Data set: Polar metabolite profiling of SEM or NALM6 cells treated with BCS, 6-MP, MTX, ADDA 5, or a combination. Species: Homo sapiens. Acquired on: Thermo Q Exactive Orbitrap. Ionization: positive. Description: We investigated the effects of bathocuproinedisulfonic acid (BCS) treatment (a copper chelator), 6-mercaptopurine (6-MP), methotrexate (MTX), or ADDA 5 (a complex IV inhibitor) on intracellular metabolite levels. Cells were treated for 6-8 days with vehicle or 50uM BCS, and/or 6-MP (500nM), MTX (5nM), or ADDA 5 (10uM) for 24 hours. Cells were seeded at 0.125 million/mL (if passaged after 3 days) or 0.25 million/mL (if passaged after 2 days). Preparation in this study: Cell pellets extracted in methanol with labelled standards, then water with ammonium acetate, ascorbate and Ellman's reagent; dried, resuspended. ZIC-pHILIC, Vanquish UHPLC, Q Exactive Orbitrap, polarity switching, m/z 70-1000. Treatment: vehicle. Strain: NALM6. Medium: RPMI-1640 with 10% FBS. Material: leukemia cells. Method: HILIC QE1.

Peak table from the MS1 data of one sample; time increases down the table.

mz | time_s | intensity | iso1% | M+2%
216.086 | 780 | 1.3e5 | - | -
231.097 | 780 | 1.2e5 | - | -
185.055 | 780 | 1.1e5 | - | -
428.036 | 780 | 1.1e5 | - | -
113.071 | 780 | 1.1e5 | - | -
201.087 | 780 | 1.1e5 | - | -
519.260 | 780 | 1.0e5 | - | -
502.001 | 780 | 1.0e5 | - | -
347.072 | 780 | 9.9e4 | - | -
143.081 | 780 | 9.8e4 | - | -
208.045 | 780 | 9.3e4 | - | -
102.128 | 780 | 9.1e4 | - | -
483.991 | 780 | 9.0e4 | - | -
252.993 | 780 | 8.9e4 | - | -
171.076 | 780 | 8.8e4 | - | -
348.070 | 780 | 8.8e4 | - | -
213.087 | 780 | 7.2e4 | - | -
230.027 | 780 | 6.6e4 | - | -
440.943 | 780 | 6.5e4 | - | -
169.977 | 780 | 6.5e4 | - | -
205.086 | 780 | 5.9e4 | - | -
190.034 | 780 | 5.8e4 | - | -
181.008 | 780 | 5.6e4 | - | -
226.122 | 780 | 5.5e4 | - | -
202.071 | 780 | 5.2e4 | - | -
129.066 | 780 | 5.1e4 | - | -
214.071 | 780 | 5.1e4 | - | -
115.123 | 780 | 5.0e4 | - | -
168.069 | 780 | 4.8e4 | - | -
387.165 | 780 | 4.0e4 | - | -
127.061 | 780 | 3.9e4 | - | -
95.060 | 780 | 3.7e4 | - | -
127.086 | 780 | 3.5e4 | - | -
537.038 | 780 | 3.4e4 | - | -
356.167 | 780 | 3.4e4 | - | -
117.066 | 780 | 3.3e4 | - | -
779.789 | 781 | 3.4e4 | - | -
828.087 | 781 | 3.3e4 | - | -
258.110 | 783 | 8.2e4 | - | -
206.055 | 783 | 3.4e4 | - | -
120.102 | 785 | 4.3e4 | - | -
714.557 | 786 | 3.6e4 | 92 | -
98.071 | 788 | 5.3e5 | - | -
99.079 | 788 | 3.0e5 | - | -
125.084 | 788 | 1.8e5 | - | -
100.063 | 788 | 1.4e5 | - | -
76.039 | 788 | 1.2e5 | - | -
85.039 | 788 | 9.5e4 | - | -
621.152 | 788 | 8.3e4 | - | -
128.953 | 788 | 6.1e4 | - | -
72.068 | 788 | 4.2e4 | - | -
136.062 | 790 | 4.9e5 | - | -
119.085 | 790 | 5.9e4 | - | -
125.084 | 793 | 1.5e5 | - | -
360.032 | 795 | 5.8e5 | 15 | -
665.127 | 795 | 4.7e5 | 25 | -
276.071 | 795 | 2.2e5 | - | -
366.040 | 795 | 2.2e5 | 12 | -
286.055 | 795 | 1.3e5 | - | -
536.007 | 795 | 5.2e4 | - | -
687.109 | 795 | 5.0e4 | - | -
388.022 | 795 | 5.0e4 | - | -
367.134 | 796 | 3.2e5 | 14 | -
380.129 | 796 | 5.0e4 | - | -
304.066 | 799 | 5.1e5 | 12 | -
194.044 | 799 | 1.6e5 | 13 | -
212.055 | 799 | 1.2e5 | - | -
258.060 | 799 | 1.0e5 | - | -
346.063 | 799 | 7.5e4 | - | -
176.034 | 799 | 3.5e4 | - | -
240.050 | 799 | 3.3e4 | - | -
74.096 | 801 | 6.1e5 | - | -
136.062 | 801 | 3.4e5 | - | -
246.181 | 801 | 9.7e4 | 14 | -
147.113 | 806 | 5.6e5 | 7 | -
98.071 | 808 | 3.1e5 | - | -
102.055 | 808 | 1.9e5 | - | -
130.086 | 808 | 1.0e5 | - | -
101.071 | 808 | 7.8e4 | - | -
79.021 | 808 | 6.2e4 | - | -
119.085 | 808 | 5.2e4 | - | -
154.123 | 808 | 5.1e4 | - | -
137.103 | 811 | 4.4e5 | - | -
125.084 | 813 | 1.1e5 | - | -
136.062 | 814 | 4.5e5 | - | -
83.060 | 816 | 2.7e5 | - | -
98.071 | 821 | 7.9e5 | - | -
99.079 | 821 | 5.7e5 | - | -
125.084 | 821 | 2.7e5 | - | -
114.066 | 821 | 1.2e5 | - | -
196.016 | 821 | 5.5e4 | - | -
76.039 | 822 | 1.1e5 | - | -
558.986 | 822 | 1.1e5 | - | -
734.982 | 822 | 9.3e4 | 36 | -
557.993 | 822 | 6.7e4 | - | -
366.066 | 822 | 6.1e4 | - | -
710.220 | 822 | 4.4e4 | - | -
371.022 | 822 | 4.0e4 | - | -
417.041 | 822 | 3.4e4 | - | -
349.039 | 822 | 3.3e4 | - | -
154.044 | 827 | 3.2e4 | - | -
219.082 | 834 | 1.7e5 | - | -
70.065 | 834 | 8.9e4 | - | -
203.102 | 834 | 8.5e4 | - | -
104.107 | 834 | 7.5e4 | - | -
117.138 | 834 | 4.8e4 | - | -
118.050 | 834 | 3.6e4 | - | -
121.076 | 834 | 3.3e4 | - | -
168.011 | 834 | 3.2e4 | - | -
175.103 | 834 | 3.2e4 | - | -
98.071 | 836 | 6.9e5 | - | -
139.123 | 836 | 5.9e5 | - | -
197.100 | 836 | 4.9e5 | - | -
158.092 | 836 | 4.2e5 | 10 | -
175.110 | 836 | 2.0e5 | - | -
130.097 | 836 | 1.5e5 | - | -
85.039 | 836 | 1.4e5 | - | -
175.108 | 836 | 8.2e4 | - | -
155.092 | 836 | 7.3e4 | - | -
185.118 | 836 | 5.5e4 | - | -
229.091 | 836 | 4.7e4 | - | -
157.108 | 836 | 4.5e4 | - | -
122.084 | 836 | 4.2e4 | - | -
722.508 | 836 | 4.2e4 | - | -
259.088 | 836 | 3.3e4 | - | -
226.159 | 836 | 3.3e4 | - | -
179.090 | 841 | 3.6e4 | - | -
176.116 | 842 | 5.6e5 | 6 | -
184.124 | 842 | 4.3e5 | - | -
184.130 | 842 | 1.6e5 | - | -
207.109 | 842 | 1.6e5 | - | -
253.096 | 842 | 5.4e4 | - | -
213.075 | 842 | 4.9e4 | - | -
198.104 | 842 | 4.3e4 | - | -
124.050 | 842 | 4.2e4 | - | -
200.164 | 842 | 4.1e4 | - | -
152.082 | 842 | 4.1e4 | - | -
159.168 | 842 | 4.0e4 | - | -
178.108 | 842 | 3.9e4 | - | -
162.066 | 842 | 3.4e4 | - | -
110.060 | 842 | 3.4e4 | - | -
227.066 | 842 | 3.3e4 | - | -
237.169 | 842 | 3.1e4 | - | -
116.070 | 844 | 2.5e5 | - | -
125.084 | 844 | 2.4e5 | - | -
124.091 | 844 | 1.7e5 | - | -
124.090 | 844 | 1.6e5 | - | -
124.082 | 844 | 1.5e5 | - | -
175.125 | 844 | 1.4e5 | - | -
124.080 | 844 | 7.8e4 | - | -
124.094 | 844 | 6.3e4 | - | -
175.131 | 844 | 5.7e4 | - | -
137.082 | 844 | 3.4e4 | - | -
409.072 | 844 | 3.2e4 | - | -
83.060 | 845 | 5.1e5 | - | -
167.103 | 845 | 6.6e4 | - | -
100.076 | 845 | 3.8e4 | - | -
81.045 | 847 | 6.6e4 | - | -
428.036 | 847 | 5.3e4 | - | -
138.105 | 849 | 8.0e4 | - | -
85.076 | 849 | 7.3e4 | - | -
723.974 | 849 | 6.6e4 | - | -
126.066 | 849 | 5.3e4 | - | -
484.253 | 849 | 3.8e4 | - | -
179.093 | 849 | 3.7e4 | - | -
187.131 | 849 | 3.5e4 | - | -
103.086 | 849 | 3.3e4 | - | -
164.034 | 850 | 3.6e4 | - | -
183.040 | 850 | 3.5e4 | - | -
154.990 | 852 | 1.3e5 | - | -
100.063 | 854 | 2.8e5 | - | -
76.039 | 854 | 2.8e5 | - | -
114.066 | 854 | 2.1e5 | - | -
124.093 | 854 | 1.1e5 | - | -
72.068 | 854 | 8.2e4 | - | -
112.050 | 854 | 5.3e4 | - | -
288.195 | 854 | 4.7e4 | - | -
124.123 | 854 | 4.6e4 | - | -
344.058 | 854 | 3.6e4 | - | -
113.963 | 854 | 3.6e4 | - | -
219.174 | 854 | 3.2e4 | - | -
297.960 | 854 | 3.2e4 | - | -
117.138 | 860 | 4.7e4 | - | -
97.039 | 860 | 3.4e4 | - | -
75.055 | 862 | 7.9e5 | - | -
176.139 | 862 | 1.9e5 | - | -
95.060 | 862 | 6.7e4 | - | -
98.096 | 862 | 6.0e4 | - | -
157.061 | 862 | 4.3e4 | - | -
89.071 | 862 | 4.2e4 | - | -
180.109 | 862 | 3.6e4 | - | -
152.056 | 868 | 1.3e5 | - | -
175.112 | 868 | 1.0e5 | - | -
410.374 | 868 | 9.4e4 | - | -
127.061 | 868 | 8.4e4 | - | -
436.222 | 868 | 7.1e4 | - | -
709.933 | 868 | 5.5e4 | - | -
110.071 | 868 | 5.4e4 | - | -
722.509 | 868 | 5.2e4 | - | -
179.045 | 868 | 4.9e4 | - | -
